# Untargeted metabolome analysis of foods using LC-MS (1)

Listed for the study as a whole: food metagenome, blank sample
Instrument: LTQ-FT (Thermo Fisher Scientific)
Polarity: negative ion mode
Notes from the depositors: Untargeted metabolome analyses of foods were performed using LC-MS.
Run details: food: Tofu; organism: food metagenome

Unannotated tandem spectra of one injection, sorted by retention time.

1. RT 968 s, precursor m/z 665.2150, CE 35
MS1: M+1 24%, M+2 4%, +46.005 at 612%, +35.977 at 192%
<x>630.273 504.096 503.141 486.174 485.206 443.889 442.957 425.260 384.227 383.216 342.115 341.049 324.208 323.191 221.152</x>
<intensity>3 2 5 18 43 11 26 3 21 100 6 42 7 7 8</intensity>

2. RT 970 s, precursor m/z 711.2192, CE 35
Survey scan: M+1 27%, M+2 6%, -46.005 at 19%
<x>670.501 666.412 665.803 545.207</x>
<intensity>13 94 100 42</intensity>

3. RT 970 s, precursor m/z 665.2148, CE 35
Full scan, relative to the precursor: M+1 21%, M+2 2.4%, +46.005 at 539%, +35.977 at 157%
<x>503.073 485.206 442.864 383.211 341.047 323.017 221.117</x>
<intensity>3 30 19 100 30 5 7</intensity>

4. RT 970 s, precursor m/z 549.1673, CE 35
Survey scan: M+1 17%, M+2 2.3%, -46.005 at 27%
<x>503.290</x>
<intensity>100</intensity>

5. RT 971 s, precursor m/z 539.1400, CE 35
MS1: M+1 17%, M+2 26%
<x>503.239 493.034 377.150</x>
<intensity>100 5 12</intensity>

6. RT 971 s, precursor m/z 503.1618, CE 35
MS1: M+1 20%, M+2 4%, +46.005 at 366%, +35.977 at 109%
<x>457.501 429.841 341.069 323.247 281.039 221.082 179.154 161.040 146.017</x>
<intensity>5 7 52 24 23 100 83 34 17</intensity>

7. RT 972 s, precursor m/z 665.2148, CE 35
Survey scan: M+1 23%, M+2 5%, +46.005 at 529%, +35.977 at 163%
<x>619.022 503.179 485.277 442.825 383.203 341.086 323.210 221.107</x>
<intensity>2 5 35 19 100 34 5 6</intensity>

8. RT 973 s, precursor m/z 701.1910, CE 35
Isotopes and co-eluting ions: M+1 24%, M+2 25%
<x>667.259 666.299 665.304 541.166 502.759 443.090 383.200</x>
<intensity>28 68 100 3 3 4 3</intensity>

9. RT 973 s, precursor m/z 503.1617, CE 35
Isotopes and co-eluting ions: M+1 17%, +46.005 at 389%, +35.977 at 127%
<x>484.985 457.191 417.267 370.933 341.107 323.222 311.021 251.049 221.057 178.992 160.920</x>
<intensity>17 18 3 2 38 30 2 4 59 100 19</intensity>

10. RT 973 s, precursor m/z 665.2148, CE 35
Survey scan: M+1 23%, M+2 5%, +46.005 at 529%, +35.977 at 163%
<x>598.116 545.247 503.161 486.233 485.234 444.001 442.971 384.226 383.164 342.012 341.024 323.020 221.113</x>
<intensity>3 2 4 15 32 2 21 31 100 5 33 5 4</intensity>

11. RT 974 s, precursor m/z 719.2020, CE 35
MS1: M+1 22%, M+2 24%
<x>701.853 683.075 635.419 557.409 556.144 539.404 497.256 496.378 467.124 437.228 377.164 376.050 334.305</x>
<intensity>5 3 3 15 16 3 46 60 7 100 92 3 6</intensity>

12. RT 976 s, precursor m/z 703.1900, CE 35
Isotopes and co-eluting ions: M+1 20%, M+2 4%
<x>667.365 666.272 665.276 541.204 503.375 485.410 442.890 340.905</x>
<intensity>18 67 100 4 3 2 4 3</intensity>

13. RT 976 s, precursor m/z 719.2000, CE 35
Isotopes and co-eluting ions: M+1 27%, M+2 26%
<x>683.419 682.742 673.267 577.479 557.767 556.215 497.131 496.168 437.200 393.280 377.130 317.023</x>
<intensity>3 9 5 6 2 4 47 35 100 3 20 2</intensity>

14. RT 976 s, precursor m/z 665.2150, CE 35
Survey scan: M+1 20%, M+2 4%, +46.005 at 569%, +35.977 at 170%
<x>503.094 486.336 485.208 444.001 442.827 384.185 383.150 342.097 341.026 323.206 305.132 281.031 250.921 221.198</x>
<intensity>3 13 37 5 20 48 100 5 40 3 3 2 2 5</intensity>

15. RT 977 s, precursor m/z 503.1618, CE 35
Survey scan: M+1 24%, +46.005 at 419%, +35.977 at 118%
<x>485.973 485.049 471.966 467.105 465.130 456.945 432.756 431.173 412.873 406.151 392.286 390.087 371.014 355.437 340.923 323.170 320.046 281.041 272.842 262.997 251.070 220.985 178.985 161.017 149.037 143.094</x>
<intensity>2 13 2 20 4 4 4 3 2 8 4 6 3 3 46 77 4 16 8 4 12 100 97 55 3 5</intensity>

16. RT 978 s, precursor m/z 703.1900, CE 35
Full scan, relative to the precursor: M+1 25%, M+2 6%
<x>667.281 666.300 665.268 541.304 540.482 504.192 503.024 485.308 442.859 340.927</x>
<intensity>25 72 100 2 2 2 2 3 4 3</intensity>

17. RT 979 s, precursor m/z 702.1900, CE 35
<x>666.278 665.251 539.130 503.079 443.005</x>
<intensity>41 100 3 3 3</intensity>

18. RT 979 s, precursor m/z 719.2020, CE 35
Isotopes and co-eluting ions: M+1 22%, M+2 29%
<x>673.437 557.100 556.185 539.141 497.095 496.137 437.156 376.995 372.291 335.273 275.054 231.901</x>
<intensity>5 35 12 8 86 46 100 23 7 6 4 2</intensity>

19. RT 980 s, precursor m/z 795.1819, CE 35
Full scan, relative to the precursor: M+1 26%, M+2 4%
<x>776.624 757.295 756.394 749.011 706.799 703.319 690.423 689.222 666.257 665.293 649.291 532.297 477.229 382.858 341.080</x>
<intensity>3 14 5 100 8 6 5 6 13 83 3 7 2 3 2</intensity>

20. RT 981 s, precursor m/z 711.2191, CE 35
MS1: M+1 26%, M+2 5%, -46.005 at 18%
<x>665.241</x>
<intensity>100</intensity>

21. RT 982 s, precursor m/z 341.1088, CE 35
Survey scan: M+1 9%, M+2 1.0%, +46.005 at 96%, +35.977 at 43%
<x>178.930 160.957 149.060 143.028 130.930 119.026 112.950 101.001</x>
<intensity>100 23 3 22 7 14 16 6</intensity>

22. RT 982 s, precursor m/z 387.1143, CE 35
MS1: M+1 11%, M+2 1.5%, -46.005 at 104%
<x>341.147</x>
<intensity>100</intensity>

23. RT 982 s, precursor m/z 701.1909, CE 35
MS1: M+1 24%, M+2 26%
<x>666.303 665.290 539.113 503.045 442.911 341.071</x>
<intensity>31 100 3 3 3 2</intensity>

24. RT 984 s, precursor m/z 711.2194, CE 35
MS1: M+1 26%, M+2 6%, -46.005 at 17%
<x>665.363 664.728 333.077</x>
<intensity>100 6 2</intensity>

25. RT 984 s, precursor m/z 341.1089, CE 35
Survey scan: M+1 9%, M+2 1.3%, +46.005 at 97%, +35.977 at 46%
<x>281.223 178.978 161.033 143.054 130.940 125.019 118.959 112.951 100.927</x>
<intensity>5 100 16 15 9 2 9 22 9</intensity>

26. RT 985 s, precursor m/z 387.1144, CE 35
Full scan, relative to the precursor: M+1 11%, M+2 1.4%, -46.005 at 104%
<x>341.141</x>
<intensity>100</intensity>

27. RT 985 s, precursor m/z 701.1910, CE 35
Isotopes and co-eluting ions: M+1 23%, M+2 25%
<x>666.262 665.293 539.256 503.086 443.129 341.117</x>
<intensity>43 100 5 3 2 2</intensity>

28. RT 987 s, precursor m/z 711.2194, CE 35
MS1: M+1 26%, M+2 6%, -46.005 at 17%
<x>665.333</x>
<intensity>100</intensity>

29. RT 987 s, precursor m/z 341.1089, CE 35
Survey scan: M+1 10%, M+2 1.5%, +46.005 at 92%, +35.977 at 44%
<x>280.939 178.915 160.891 148.906 143.011 130.932 124.988 118.961 112.930 100.879</x>
<intensity>3 100 22 3 19 8 4 16 17 5</intensity>

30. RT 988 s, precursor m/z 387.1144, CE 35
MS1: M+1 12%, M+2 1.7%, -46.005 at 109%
<x>341.170</x>
<intensity>100</intensity>

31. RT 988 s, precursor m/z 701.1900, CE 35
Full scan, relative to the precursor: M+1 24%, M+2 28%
<x>665.246 539.188 503.082 442.962 383.153 341.127</x>
<intensity>100 2 2 2 2 2</intensity>

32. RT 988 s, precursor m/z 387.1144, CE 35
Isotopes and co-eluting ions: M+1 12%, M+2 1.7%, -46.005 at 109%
<x>342.069</x>
<intensity>100</intensity>

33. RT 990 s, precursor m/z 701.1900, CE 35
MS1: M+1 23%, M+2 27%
<x>665.243 539.237 503.006 442.972 383.202 341.059</x>
<intensity>100 4 3 3 2 2</intensity>

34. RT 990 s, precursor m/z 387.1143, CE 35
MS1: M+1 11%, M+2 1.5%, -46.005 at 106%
<x>342.219 341.307</x>
<intensity>100 14</intensity>

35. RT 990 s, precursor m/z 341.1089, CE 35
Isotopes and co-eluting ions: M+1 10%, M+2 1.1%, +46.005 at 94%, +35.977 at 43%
<x>324.060 298.067 179.997 178.942 161.934 160.825 144.070 143.020 131.050 120.010 118.951 113.894 112.879 100.981</x>
<intensity>4 3 47 100 9 21 8 26 4 9 18 10 13 6</intensity>

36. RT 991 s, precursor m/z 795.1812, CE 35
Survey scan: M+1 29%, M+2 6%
<x>785.739 749.007 721.292 690.258 666.506 665.279 659.007 349.000 290.921</x>
<intensity>8 100 3 6 6 74 4 4 5</intensity>

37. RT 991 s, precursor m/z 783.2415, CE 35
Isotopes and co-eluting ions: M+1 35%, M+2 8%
<x>665.254</x>
<intensity>100</intensity>

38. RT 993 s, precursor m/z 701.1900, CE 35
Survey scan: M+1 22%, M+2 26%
<x>665.258 539.239 503.118 442.976 383.274 340.975</x>
<intensity>100 3 2 3 2 2</intensity>

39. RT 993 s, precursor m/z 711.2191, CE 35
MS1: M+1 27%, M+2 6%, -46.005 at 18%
<x>705.265 666.305 665.173 627.913 608.039 549.894 523.745 370.044 366.118 349.106 266.008</x>
<intensity>9 77 100 20 8 15 11 14 9 8 12</intensity>

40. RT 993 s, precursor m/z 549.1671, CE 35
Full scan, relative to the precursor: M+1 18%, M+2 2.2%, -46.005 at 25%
<x>503.264</x>
<intensity>100</intensity>
